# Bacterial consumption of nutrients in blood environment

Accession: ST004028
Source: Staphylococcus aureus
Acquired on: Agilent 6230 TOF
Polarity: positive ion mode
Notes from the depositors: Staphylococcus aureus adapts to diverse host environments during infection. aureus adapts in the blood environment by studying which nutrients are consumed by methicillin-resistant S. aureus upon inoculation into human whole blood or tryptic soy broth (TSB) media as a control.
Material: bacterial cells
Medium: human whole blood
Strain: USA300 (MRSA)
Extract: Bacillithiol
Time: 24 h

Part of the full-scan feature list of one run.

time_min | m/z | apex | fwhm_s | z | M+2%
0.21 | 426.224 | 8.1e3 | 6 | - | -
0.23 | 339.207 | 9.1e3 | 13 | - | -
0.29 | 350.152 | 8.4e3 | 7 | - | -
0.34 | 881.325 | 1.3e4 | 6 | - | -
0.34 | 497.268 | 9.9e3 | 31 | - | -
0.36 | 280.167 | 1.1e4 | 14 | - | -
0.38 | 371.272 | 9.1e3 | 35 | - | -
0.41 | 576.495 | 1.0e4 | 35 | - | -
0.41 | 339.204 | 9.1e3 | 19 | - | -
0.43 | 460.306 | 8.1e3 | 4 | - | -
0.46 | 164.090 | 9.3e3 | 23 | - | -
0.46 | 136.117 | 9.1e3 | 29 | - | -
0.46 | 426.221 | 7.8e3 | 18 | - | -
0.48 | 164.093 | 1.1e4 | 22 | - | -
0.51 | 280.163 | 1.1e4 | 18 | - | -
0.51 | 540.442 | 9.0e3 | 43 | - | -
0.56 | 588.547 | 1.0e4 | 15 | - | -
0.56 | 403.231 | 8.5e3 | 8 | - | -
0.56 | 452.387 | 8.2e3 | 7 | - | -
0.58 | 424.288 | 8.8e3 | 17 | - | -
0.61 | 339.208 | 8.5e3 | 19 | - | -
0.64 | 140.078 | 1.2e4 | 7 | - | -
0.64 | 341.269 | 1.1e4 | 15 | - | -
0.64 | 364.332 | 7.8e3 | 17 | - | -
0.69 | 421.240 | 8.2e3 | 19 | - | -
0.71 | 244.196 | 1.4e4 | 27 | - | -
0.73 | 181.118 | 8.6e3 | 10 | - | -
0.74 | 556.442 | 9.6e3 | 35 | - | -
0.76 | 248.964 | 1.5e4 | 11 | - | -
0.76 | 289.992 | 1.0e4 | 9 | - | -
0.78 | 881.357 | 1.4e4 | 47 | - | -
0.79 | 787.668 | 1.7e4 | 10 | 1 | -
0.79 | 264.938 | 1.0e4 | 11 | - | -
0.81 | 814.688 | 3.2e4 | 9 | - | -
0.81 | 816.700 | 1.9e4 | 9 | - | -
0.81 | 454.005 | 1.3e4 | 9 | - | -
0.81 | 223.088 | 1.0e4 | 5 | - | -
0.81 | 438.031 | 9.0e3 | 7 | - | -
0.81 | 460.311 | 8.9e3 | 29 | - | -
0.84 | 447.338 | 3.1e4 | 9 | 1 | -
0.84 | 249.057 | 7.8e3 | 10 | - | -
0.86 | 232.032 | 1.1e4 | 11 | - | -
0.88 | 881.278 | 1.5e4 | 39 | - | -
0.88 | 607.349 | 1.1e4 | 8 | - | -
0.88 | 271.041 | 9.3e3 | 10 | - | -
0.89 | 539.352 | 1.9e4 | 9 | - | -
0.89 | 426.212 | 1.1e4 | 21 | - | -
0.89 | 667.691 | 9.1e3 | 19 | - | -
0.91 | 538.391 | 3.4e4 | 10 | - | -
0.91 | 241.115 | 1.0e4 | 48 | - | -
0.91 | 291.972 | 9.6e3 | 12 | - | -
0.91 | 434.323 | 8.2e3 | 9 | - | -
0.93 | 123.087 | 2.6e4 | 4 | - | -
0.93 | 745.600 | 1.2e4 | 8 | - | -
0.93 | 558.077 | 8.4e3 | 18 | - | -
0.96 | 604.454 | 9.5e3 | 9 | - | -
0.96 | 136.115 | 9.4e3 | 8 | - | -
0.98 | 518.350 | 5.3e4 | 15 | - | -
0.99 | 696.348 | 5.0e4 | 6 | 1 | -
0.99 | 377.328 | 4.9e4 | 5 | - | -
0.99 | 660.313 | 4.2e4 | 9 | - | -
0.99 | 416.366 | 3.8e4 | 8 | - | -
0.99 | 174.136 | 3.1e4 | 10 | - | -
0.99 | 553.391 | 2.9e4 | 4 | - | -
0.99 | 475.323 | 2.3e4 | 4 | - | -
0.99 | 654.340 | 2.1e4 | 5 | - | -
0.99 | 509.290 | 1.8e4 | 4 | - | -
0.99 | 448.349 | 1.6e4 | 6 | - | -
0.99 | 467.237 | 1.5e4 | 13 | - | -
0.99 | 285.103 | 1.2e4 | 4 | - | -
0.99 | 690.323 | 1.1e4 | 8 | - | -
1.01 | 695.353 | 3.6e4 | 5 | - | -
1.01 | 421.354 | 3.4e4 | 15 | - | -
1.01 | 766.466 | 3.3e4 | 6 | 1 | -
1.01 | 407.332 | 3.2e4 | 17 | - | -
1.01 | 701.340 | 2.9e4 | 6 | - | -
1.01 | 363.308 | 2.6e4 | 11 | - | -
1.01 | 559.395 | 2.5e4 | 8 | - | -
1.01 | 495.392 | 2.3e4 | 7 | - | -
1.01 | 419.321 | 2.2e4 | 4 | - | -
1.03 | 411.194 | 5.3e4 | 11 | - | -
1.03 | 491.372 | 5.2e4 | 5 | - | -
1.03 | 561.411 | 4.8e4 | 7 | 1 | -
1.03 | 469.388 | 4.7e4 | 5 | - | -
1.03 | 465.372 | 4.3e4 | 10 | - | -
1.03 | 796.534 | 3.7e4 | 6 | 1 | -
1.03 | 467.374 | 3.5e4 | 6 | - | -
1.03 | 615.464 | 3.4e4 | 7 | - | -
1.03 | 591.455 | 3.3e4 | 4 | - | -
1.03 | 595.491 | 2.6e4 | 5 | - | -
1.03 | 633.458 | 2.5e4 | 8 | - | -
1.03 | 577.395 | 2.2e4 | 6 | - | -
1.03 | 577.482 | 2.0e4 | 7 | - | -
1.03 | 597.469 | 1.8e4 | 5 | - | -
1.03 | 464.350 | 1.8e4 | 6 | - | -
1.03 | 560.403 | 1.7e4 | 7 | - | -
1.03 | 631.445 | 1.6e4 | 5 | - | -
1.03 | 555.377 | 1.5e4 | 8 | - | -
1.04 | 507.363 | 4.6e4 | 9 | - | -
1.04 | 459.315 | 4.4e4 | 8 | - | -
1.04 | 531.379 | 4.3e4 | 11 | - | -
1.04 | 394.349 | 4.0e4 | 5 | - | -
1.04 | 503.338 | 3.9e4 | 14 | - | -
1.04 | 463.363 | 3.7e4 | 6 | - | -
1.04 | 422.309 | 3.7e4 | 5 | - | -
1.04 | 409.329 | 3.2e4 | 6 | - | -
1.04 | 305.173 | 2.9e4 | 17 | - | -
1.04 | 557.388 | 2.5e4 | 6 | - | -
1.04 | 721.496 | 2.4e4 | 14 | - | -
1.04 | 602.473 | 2.3e4 | 7 | - | -
1.04 | 635.465 | 2.2e4 | 6 | - | -
1.04 | 723.506 | 2.1e4 | 8 | - | -
1.04 | 71.084 | 1.8e4 | 6 | - | -
1.04 | 327.014 | 1.7e4 | 5 | - | -
1.04 | 709.499 | 1.7e4 | 7 | - | -
1.04 | 378.328 | 1.5e4 | 11 | - | -
1.04 | 113.131 | 1.5e4 | 5 | - | -
1.06 | 280.262 | 5.6e4 | 4 | - | -
1.06 | 287.235 | 5.1e4 | 7 | - | -
1.06 | 266.287 | 4.4e4 | 8 | - | -
1.06 | 337.219 | 3.9e4 | 5 | - | -
1.06 | 253.289 | 3.8e4 | 7 | - | -
1.06 | 284.290 | 3.8e4 | 8 | - | -
1.06 | 333.204 | 3.4e4 | 7 | - | -
1.06 | 200.183 | 3.3e4 | 10 | - | -
1.06 | 219.178 | 3.3e4 | 6 | - | -
1.06 | 333.300 | 3.3e4 | 12 | - | -
1.06 | 361.236 | 2.9e4 | 12 | - | -
1.06 | 311.301 | 2.8e4 | 6 | - | -
1.06 | 223.205 | 2.7e4 | 6 | - | -
1.06 | 325.299 | 2.4e4 | 6 | - | -
1.06 | 408.310 | 2.3e4 | 8 | - | -
1.06 | 207.170 | 2.3e4 | 12 | - | -
1.06 | 403.247 | 2.3e4 | 4 | - | -
1.06 | 457.326 | 2.1e4 | 9 | - | -
1.06 | 276.203 | 1.8e4 | 6 | - | -
1.06 | 292.204 | 1.8e4 | 5 | - | -
1.08 | 269.248 | 5.5e4 | 6 | - | -
1.08 | 253.185 | 4.9e4 | 8 | - | -
1.08 | 335.227 | 4.5e4 | 7 | - | -
1.08 | 291.218 | 3.8e4 | 6 | - | -
1.08 | 311.226 | 3.3e4 | 5 | - | -
1.08 | 262.175 | 3.3e4 | 6 | - | -
1.08 | 170.060 | 3.1e4 | 5 | - | -
1.08 | 257.210 | 2.6e4 | 6 | - | -
1.08 | 273.206 | 2.6e4 | 4 | - | -
1.08 | 685.442 | 2.1e4 | 5 | - | -
1.08 | 330.262 | 1.8e4 | 5 | - | -
1.08 | 568.430 | 1.7e4 | 5 | - | -
1.08 | 210.109 | 1.7e4 | 4 | - | -
1.08 | 310.215 | 1.6e4 | 5 | - | -
1.08 | 458.367 | 1.5e4 | 23 | - | -
1.09 | 310.314 | 5.1e4 | 8 | - | -
1.09 | 213.152 | 4.9e4 | 6 | - | -
1.09 | 396.331 | 3.8e4 | 4 | - | -
1.09 | 224.105 | 3.5e4 | 9 | - | -
1.09 | 243.207 | 2.7e4 | 5 | - | -
1.09 | 275.252 | 2.7e4 | 7 | - | -
1.09 | 335.310 | 1.6e4 | 6 | - | -
1.11 | 443.331 | 5.4e4 | 11 | - | -
1.11 | 351.217 | 4.8e4 | 8 | - | -
1.11 | 215.165 | 4.0e4 | 6 | - | -
1.11 | 767.444 | 3.7e4 | 5 | - | -
1.11 | 374.304 | 2.8e4 | 5 | - | -
1.11 | 446.264 | 2.7e4 | 4 | - | -
1.11 | 176.075 | 2.5e4 | 5 | - | -
1.11 | 535.267 | 2.3e4 | 6 | - | -
1.11 | 175.121 | 2.3e4 | 10 | - | -
1.11 | 196.113 | 2.2e4 | 7 | - | -
1.11 | 400.299 | 2.2e4 | 9 | - | -
1.11 | 390.293 | 2.2e4 | 5 | - | -
1.11 | 192.179 | 1.8e4 | 5 | - | -
1.11 | 198.163 | 1.7e4 | 6 | - | -
1.13 | 348.286 | 5.5e4 | 6 | - | -
1.13 | 349.181 | 4.5e4 | 5 | - | -
1.13 | 479.220 | 4.2e4 | 5 | - | -
1.13 | 181.137 | 2.5e4 | 9 | - | -
1.13 | 599.259 | 2.4e4 | 9 | - | -
1.13 | 478.219 | 2.2e4 | 6 | - | -
1.13 | 164.109 | 1.9e4 | 6 | - | -
1.14 | 269.135 | 5.0e4 | 8 | - | -
1.14 | 375.164 | 4.9e4 | 5 | - | -
1.14 | 185.153 | 4.7e4 | 12 | - | -
1.14 | 331.130 | 4.3e4 | 5 | - | -
1.14 | 169.157 | 4.3e4 | 10 | - | -
1.14 | 324.293 | 4.0e4 | 11 | - | -
1.14 | 155.108 | 4.0e4 | 8 | - | -
1.14 | 372.350 | 3.9e4 | 5 | - | -
1.14 | 406.332 | 3.6e4 | 26 | - | -
1.14 | 187.161 | 3.3e4 | 9 | - | -
1.14 | 169.121 | 3.2e4 | 17 | - | -
1.14 | 155.140 | 2.9e4 | 8 | - | -
1.14 | 487.356 | 2.8e4 | 11 | - | -
1.16 | 167.143 | 4.2e4 | 8 | - | -
1.16 | 481.230 | 4.1e4 | 6 | - | -
1.16 | 261.136 | 3.0e4 | 4 | - | -
1.16 | 681.475 | 2.3e4 | 10 | - | -
1.16 | 385.348 | 2.3e4 | 13 | - | -
1.16 | 444.322 | 2.0e4 | 5 | - | -
1.16 | 174.025 | 2.0e4 | 9 | - | -
